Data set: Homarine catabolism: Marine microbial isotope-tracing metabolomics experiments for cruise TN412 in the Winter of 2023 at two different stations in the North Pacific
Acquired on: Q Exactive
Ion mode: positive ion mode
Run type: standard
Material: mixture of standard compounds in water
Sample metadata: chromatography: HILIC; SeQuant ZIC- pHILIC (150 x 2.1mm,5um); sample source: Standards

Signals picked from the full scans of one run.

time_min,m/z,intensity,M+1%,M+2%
8.58,279.159,5.1e4,-,-
8.58,241.004,4.1e4,-,-
8.58,149.064,3.4e4,-,-
8.58,277.128,2.7e4,-,-
8.60,383.400,3.7e4,-,-
8.61,304.248,3.4e4,-,-
8.61,198.124,2.7e4,-,-
8.64,96.045,4.1e4,-,-
8.64,89.035,2.9e4,-,-
8.66,192.024,6.0e4,-,-
8.66,102.022,4.0e4,-,-
8.66,88.040,3.8e4,-,-
8.67,196.097,1.0e5,-,-
8.67,180.044,2.9e4,-,-
8.67,60.057,2.9e4,-,-
8.69,123.007,4.2e4,-,-
8.69,144.066,4.2e4,-,-
8.69,125.045,2.9e4,-,-
8.71,150.027,3.6e4,-,-
8.71,234.185,3.6e4,-,-
8.71,73.532,2.9e4,-,-
8.72,165.071,4.1e4,-,-
8.72,109.102,3.8e4,-,-
8.72,89.108,2.7e4,-,-
8.74,112.051,5.5e4,-,-
8.74,341.104,5.3e4,-,-
8.74,105.045,3.6e4,-,-
8.74,112.175,3.4e4,-,-
8.74,290.269,3.0e4,-,-
8.74,137.984,2.9e4,-,-
8.74,126.055,2.8e4,-,-
8.75,95.050,7.8e4,-,-
8.75,248.170,4.1e4,-,-
8.75,138.049,4.0e4,-,-
8.75,107.071,3.8e4,-,-
8.75,256.059,3.5e4,-,-
8.75,95.019,3.2e4,-,-
8.75,343.296,2.8e4,-,-
8.75,160.023,2.7e4,-,-
8.77,116.002,3.2e4,-,-
8.77,405.200,3.1e4,-,-
8.77,313.996,3.1e4,-,-
8.77,153.139,2.9e4,-,-
8.77,237.987,2.7e4,-,-
8.78,259.148,3.0e4,-,-
8.78,89.060,3.0e4,-,-
8.78,60.058,2.9e4,-,-
8.80,217.089,7.0e4,-,-
8.81,97.077,2.3e5,-,-
8.81,137.082,1.7e5,-,-
8.81,141.066,1.6e5,-,-
8.81,123.067,1.2e5,-,-
8.81,136.087,1.2e5,-,-
8.81,151.098,1.1e5,-,-
8.81,154.098,1.0e5,-,-
8.81,175.098,7.3e4,-,-
8.81,148.087,5.0e4,-,-
8.81,121.076,4.8e4,-,-
8.81,161.082,4.6e4,-,-
8.81,138.103,4.0e4,-,-
8.81,144.077,3.1e4,-,-
8.81,139.087,3.1e4,-,-
8.81,103.051,3.1e4,-,-
8.81,140.004,2.9e4,-,-
8.81,228.934,2.9e4,-,-
8.83,101.108,3.5e4,-,-
8.84,115.095,4.3e4,-,-
8.84,297.049,4.0e4,-,-
8.84,101.026,3.8e4,-,-
8.84,108.081,2.8e4,-,-
8.86,95.050,7.2e4,-,-
8.86,159.031,4.7e4,-,-
8.86,340.029,4.5e4,-,-
8.86,227.053,3.4e4,-,-
8.88,313.143,3.8e4,-,-
8.88,91.042,3.7e4,-,-
8.88,101.060,2.8e4,-,-
8.88,80.980,2.8e4,-,-
8.89,188.942,6.3e4,-,-
8.89,83.038,3.3e4,-,-
8.91,178.963,4.1e4,-,-
8.91,380.021,2.8e4,-,-
8.92,105.068,1.4e5,-,-
8.92,182.032,3.6e4,-,-
8.92,142.055,2.9e4,-,-
8.94,84.045,2.3e5,-,-
8.94,168.946,1.0e5,-,-
8.94,87.092,7.6e4,-,-
8.94,172.109,5.8e4,-,-
8.94,159.076,5.7e4,-,-
8.94,318.112,3.3e4,-,-
8.94,163.033,3.2e4,-,-
8.94,188.092,3.1e4,-,-
8.95,221.084,2.7e4,-,-
8.97,457.115,7.8e4,-,-
8.97,399.109,7.7e4,-,-
8.97,219.989,4.7e4,-,-
8.97,137.984,3.7e4,-,-
8.97,208.093,3.5e4,-,-
8.97,219.047,3.4e4,-,-
8.97,163.076,3.4e4,-,-
8.97,69.045,3.3e4,-,-
8.97,104.150,3.1e4,-,-
8.98,105.068,1.8e5,-,-
8.98,113.110,1.3e5,-,-
8.98,122.031,9.7e4,-,-
8.98,275.091,7.5e4,-,-
9.00,412.104,1.2e5,-,-
9.01,105.077,7.9e4,-,-
9.01,94.547,5.8e4,-,-
9.03,232.120,2.5e5,-,-
9.03,222.097,1.6e5,-,-
9.03,94.066,1.6e5,-,-
9.03,226.937,1.6e5,-,-
9.03,81.045,1.5e5,-,-
9.03,292.908,1.5e5,-,-
9.03,100.040,1.1e5,-,-
9.03,111.067,1.0e5,-,-
9.03,87.056,1.0e5,-,-
9.03,358.880,8.5e4,-,-
9.03,270.147,8.5e4,-,-
9.03,162.929,7.3e4,-,-
9.03,116.071,7.1e4,-,-
9.03,268.893,5.8e4,-,-
9.04,138.625,8.2e4,-,-
9.06,142.052,1.0e5,-,-
9.06,139.477,8.2e4,-,-
9.07,178.123,8.8e4,-,-
9.07,244.935,8.3e4,-,-
9.09,171.149,1.8e5,-,-
9.09,61.011,1.3e5,-,-
9.09,274.057,9.3e4,-,-
9.10,77.043,9.5e4,-,-
9.10,284.927,7.2e4,-,-
9.12,97.040,1.7e5,-,-
9.12,180.077,1.2e5,-,-
9.12,103.022,8.6e4,-,-
9.13,217.089,9.3e4,-,-
9.13,220.041,8.7e4,-,-
9.13,227.167,6.6e4,-,-
9.13,106.009,6.0e4,-,-
9.15,93.022,1.4e5,-,-
9.15,213.094,9.0e4,-,-
9.15,94.049,8.8e4,-,-
9.15,94.546,8.7e4,-,-
9.16,62.019,1.3e5,-,-
9.18,159.572,1.2e5,-,-
9.20,160.624,1.1e5,-,-
9.20,221.075,8.4e4,-,-
9.21,368.067,1.7e5,-,-
9.21,74.024,1.0e5,-,-
9.21,95.050,9.2e4,-,-
9.21,192.061,8.8e4,-,-
9.23,222.109,9.4e4,-,-
9.26,77.039,7.0e4,-,-
9.27,113.060,9.1e4,-,-
9.27,170.079,7.9e4,-,-
9.27,67.055,6.7e4,-,-
9.27,191.111,5.3e4,-,-
9.29,235.081,9.3e4,-,-
9.29,174.050,8.4e4,-,-
9.29,292.139,7.8e4,-,-
9.29,236.073,7.7e4,-,-
9.29,445.165,5.3e4,-,-
9.29,313.176,4.9e4,-,-
9.30,234.109,1.1e5,-,-
9.30,240.143,8.1e4,-,-
9.30,132.093,6.7e4,-,-
9.32,438.120,1.3e5,-,-
9.32,341.174,1.2e5,-,-
9.32,298.013,4.5e4,-,-
9.33,509.146,8.3e4,-,-
9.33,112.076,7.0e4,-,-
9.33,137.046,4.0e4,-,-
9.33,85.078,4.0e4,-,-
9.33,120.066,3.2e4,-,-
9.35,425.125,1.1e5,-,-
9.35,126.895,5.6e4,-,-
9.35,111.092,4.2e4,-,-
9.36,87.045,2.1e5,-,-
9.36,131.084,1.0e5,-,-
9.36,233.075,9.0e4,-,-
9.36,232.041,8.6e4,-,-
9.36,336.326,4.3e4,-,-
9.36,339.264,3.8e4,-,-
9.38,140.082,2.2e5,-,-
9.38,144.102,2.1e5,-,-
9.38,102.067,1.7e5,-,-
9.38,137.082,1.6e5,-,-
9.38,123.067,1.3e5,-,-
9.38,126.066,1.2e5,-,-
9.38,114.066,1.1e5,-,-
9.38,100.040,9.6e4,-,-
9.38,128.082,8.8e4,-,-
9.38,89.072,8.8e4,-,-
9.38,100.051,6.2e4,-,-
9.38,195.088,5.5e4,-,-
9.38,129.066,5.4e4,-,-
9.38,139.098,4.8e4,-,-
9.38,165.114,4.7e4,-,-
9.38,420.186,4.5e4,-,-
9.38,381.070,4.0e4,-,-
9.39,82.066,6.1e4,-,-
9.41,113.110,1.2e5,-,-
9.41,343.296,3.3e4,-,-
9.41,195.123,3.3e4,-,-
9.43,91.030,7.4e4,-,-
9.43,168.946,4.7e4,-,-
9.43,103.051,4.6e4,-,-
9.43,204.942,3.2e4,-,-
9.43,90.526,3.2e4,-,-
9.43,310.311,2.9e4,-,-
9.43,383.400,2.7e4,-,-
9.46,121.958,4.7e4,-,-
9.46,187.945,4.4e4,-,-
9.46,234.918,4.1e4,-,-
9.47,94.547,7.3e4,-,-
9.47,292.908,4.9e4,-,-
9.47,202.922,4.5e4,-,-
9.47,152.047,3.7e4,-,-
9.47,143.030,3.3e4,-,-
9.47,257.267,2.7e4,-,-
9.49,146.081,2.5e5,-,-
9.49,140.082,2.3e5,-,-
9.49,137.082,2.1e5,-,-
9.49,123.067,1.6e5,-,-
9.49,136.087,1.6e5,-,-
9.49,102.067,1.3e5,-,-
9.49,126.066,1.1e5,-,-
9.49,114.067,1.1e5,-,-
9.49,108.056,1.0e5,-,-
9.49,151.098,9.9e4,-,-
9.49,138.066,9.8e4,-,-
9.49,117.066,9.4e4,-,-
9.49,152.082,8.7e4,-,-
9.49,149.082,8.6e4,-,-
9.49,99.067,8.5e4,-,-
9.49,115.087,6.6e4,-,-
9.49,176.093,6.6e4,-,-
9.49,127.087,6.5e4,-,-
9.49,166.098,6.3e4,-,-
9.49,164.093,6.0e4,-,-
9.49,148.087,5.3e4,-,-
9.49,135.067,5.3e4,-,-
9.49,109.076,5.1e4,-,-
9.49,126.103,4.6e4,-,-
9.49,177.055,4.2e4,-,-
9.49,72.045,3.6e4,-,-
9.49,105.068,3.1e4,-,-
9.49,80.980,3.0e4,-,-
9.50,228.069,2.6e5,-,-
9.50,159.022,2.0e5,-,-
9.50,96.045,1.9e5,-,-
9.50,215.085,1.7e5,-,-
9.50,97.040,1.7e5,-,-
9.50,210.059,1.5e5,-,-
9.50,113.046,1.4e5,-,-
9.50,85.051,1.3e5,-,-
9.50,123.056,1.2e5,-,-
9.50,96.056,1.2e5,-,-
9.50,80.050,1.1e5,-,-
9.50,120.056,1.1e5,-,-
9.50,69.045,1.1e5,-,-
9.50,318.112,9.7e4,-,-
9.50,95.050,9.4e4,-,-
9.50,112.051,8.4e4,-,-
9.50,137.057,8.3e4,-,-
9.50,259.148,8.0e4,-,-
9.50,107.061,7.9e4,-,-
9.50,226.053,7.4e4,-,-
9.50,233.112,7.3e4,-,-
9.50,245.096,6.7e4,-,-
9.50,111.067,6.4e4,-,-
9.50,217.089,6.0e4,-,-
9.50,156.138,5.7e4,-,-
9.50,188.942,5.5e4,-,-
9.50,97.051,5.3e4,-,-
9.50,144.081,5.2e4,-,-
9.50,128.057,4.9e4,-,-
9.50,163.075,4.4e4,-,-
9.50,240.069,4.3e4,-,-
9.50,114.128,3.7e4,-,-
9.50,228.232,3.6e4,-,-
9.50,340.029,3.6e4,-,-
9.50,126.078,3.2e4,-,-
9.50,117.103,3.2e4,-,-
9.50,245.936,3.1e4,-,-
9.50,83.537,3.0e4,-,-
9.50,89.060,3.0e4,-,-
9.50,121.973,2.9e4,-,-
9.50,302.925,2.8e4,-,-
9.52,336.165,2.4e5,-,-
9.52,324.077,1.1e5,-,-
9.52,284.295,7.9e4,-,-
9.52,88.113,6.9e4,-,-
9.52,87.056,6.8e4,-,-
9.52,309.138,5.3e4,-,-
9.52,341.104,4.2e4,-,-
9.52,128.071,3.9e4,-,-
9.52,173.082,3.6e4,-,-
9.52,349.161,3.5e4,-,-
9.52,222.953,3.2e4,-,-
9.52,239.022,3.1e4,-,-
9.52,106.066,3.0e4,-,-
9.52,394.171,2.8e4,-,-
9.53,91.051,5.2e4,-,-
9.53,195.025,3.1e4,-,-
9.53,352.160,3.0e4,-,-
9.53,186.186,3.0e4,-,-
9.53,382.130,2.7e4,-,-
9.55,313.090,1.7e5,-,-
9.55,106.087,1.2e5,-,-
9.55,103.087,1.1e5,-,-
9.55,75.100,6.9e4,-,-
9.55,123.955,3.1e4,-,-
9.56,103.039,8.0e4,-,-
9.56,116.107,4.9e4,-,-
9.56,222.113,3.7e4,-,-
9.58,171.065,8.0e4,-,-
9.58,217.107,5.3e4,-,-
9.58,337.169,5.1e4,-,-
9.58,230.248,4.6e4,-,-
9.58,313.144,4.5e4,-,-
9.58,132.102,4.1e4,-,-
9.58,109.102,3.8e4,-,-
9.58,261.121,3.6e4,-,-
9.58,60.058,3.2e4,-,-
9.58,167.047,3.0e4,-,-
9.59,252.144,1.2e5,-,-
9.59,122.081,7.6e4,-,-
9.59,122.097,3.5e4,-,-
9.59,118.123,3.2e4,-,-
9.59,140.021,2.7e4,-,-
9.61,113.110,1.3e5,-,-
9.61,101.026,6.4e4,-,-
9.61,98.061,5.3e4,-,-
9.61,108.081,3.3e4,-,-
9.61,354.099,3.0e4,-,-
9.61,248.170,3.0e4,-,-
9.62,280.176,2.5e5,-,-
9.62,105.055,1.4e5,-,-
9.62,60.064,1.0e5,-,-
9.62,198.185,5.1e4,-,-
9.62,235.118,4.7e4,-,-
9.62,439.141,4.1e4,-,-
9.62,195.123,3.9e4,-,-
9.62,116.017,3.8e4,-,-
9.62,212.033,3.8e4,-,-
9.62,392.288,3.7e4,-,-
9.62,168.044,3.6e4,-,-
9.62,296.171,3.3e4,-,-
9.64,234.134,5.1e4,-,-
9.64,60.058,4.6e4,-,-
9.64,211.058,3.8e4,-,-
9.64,88.048,3.7e4,-,-
9.64,150.027,3.0e4,-,-
9.65,469.115,3.2e4,-,-
9.67,481.115,1.3e5,-,-
9.67,117.068,1.2e5,-,-
9.67,274.057,8.0e4,-,-
9.67,383.218,3.8e4,-,-
9.68,424.104,1.9e5,-,-
9.68,225.207,8.3e4,-,-
9.68,327.158,6.9e4,-,-
9.68,73.066,4.3e4,-,-
9.68,121.958,4.0e4,-,-
9.68,257.153,3.8e4,-,-
9.68,223.097,3.4e4,-,-
9.68,116.396,3.3e4,-,-
9.68,238.988,3.3e4,-,-
9.70,411.109,1.5e5,-,-
9.70,218.025,8.7e4,-,-
9.70,261.120,3.2e4,-,-
9.70,115.747,3.1e4,-,-
9.70,227.164,2.9e4,-,-
9.70,112.421,2.9e4,-,-
9.71,220.093,1.0e5,-,-
9.71,157.097,7.7e4,-,-
9.71,219.059,5.5e4,-,-
9.71,329.153,4.1e4,-,-
9.71,68.050,4.1e4,-,-
9.71,60.058,3.1e4,-,-
9.71,160.035,2.7e4,-,-
9.71,122.970,2.7e4,-,-
9.73,71.069,1.6e5,-,-
9.73,294.952,5.0e4,-,-
9.73,226.108,3.4e4,-,-
9.73,283.997,3.2e4,-,-
9.74,80.050,1.0e5,-,-
9.74,64.017,8.9e4,-,-
9.74,94.546,8.0e4,-,-
9.74,116.017,3.8e4,-,-
9.74,199.181,3.4e4,-,-
9.74,100.051,3.0e4,-,-
9.76,120.972,2.0e5,-,-
9.76,100.113,1.0e5,-,-
9.76,94.066,7.4e4,-,-
9.76,163.033,5.7e4,-,-
9.76,95.019,5.1e4,-,-
9.76,167.068,4.2e4,-,-
